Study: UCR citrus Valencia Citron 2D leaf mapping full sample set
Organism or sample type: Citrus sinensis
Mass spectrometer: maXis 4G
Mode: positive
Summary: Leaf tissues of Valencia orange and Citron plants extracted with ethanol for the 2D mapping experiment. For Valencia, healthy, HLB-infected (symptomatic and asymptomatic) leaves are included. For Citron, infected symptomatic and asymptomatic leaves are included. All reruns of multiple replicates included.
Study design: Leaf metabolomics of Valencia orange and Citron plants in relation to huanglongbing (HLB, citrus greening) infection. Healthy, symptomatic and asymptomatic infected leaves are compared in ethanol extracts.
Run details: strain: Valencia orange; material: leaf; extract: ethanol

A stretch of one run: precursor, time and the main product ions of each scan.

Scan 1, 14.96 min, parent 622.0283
<peaks>
1. [165.9282:66]
2. [221.9836:79]
3. [245.9326:111]
4. [247.9376:120]
5. [265.9500:150]
6. [291.9398:69]
7. [331.9548:106]
8. [351.9634:86]
9. [416.9568:61]
10. [622.0277:1000]
</peaks>

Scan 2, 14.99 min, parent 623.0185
<peaks>
1. [162.9663:511]
2. [191.9595:533]
3. [206.9750:556]
4. [245.9381:667]
5. [252.8514:711]
6. [267.9404:889]
7. [311.9638:556]
8. [352.0090:511]
9. [575.7916:533]
10. [623.0259:1000]
</peaks>

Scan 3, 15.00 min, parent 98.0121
<peaks>
1. [77.9989:182]
2. [80.0014:44]
3. [82.9968:88]
4. [85.0077:42]
5. [87.0040:1000]
6. [88.0048:110]
7. [88.9502:29]
8. [90.9458:29]
9. [90.9987:38]
10. [96.0086:285]
</peaks>

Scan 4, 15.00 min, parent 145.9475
<peaks>
1. [78.9960:31]
2. [90.9527:53]
3. [121.9430:72]
4. [121.9657:1000]
5. [122.0199:70]
6. [123.9637:473]
7. [124.9656:45]
8. [131.9618:390]
9. [133.9570:151]
10. [134.0433:34]
</peaks>

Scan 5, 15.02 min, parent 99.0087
<peaks>
1. [77.9191:40]
2. [77.9981:155]
3. [86.0056:263]
4. [86.9635:90]
5. [87.0038:1000]
6. [88.0041:81]
7. [96.0092:523]
8. [99.0072:96]
</peaks>
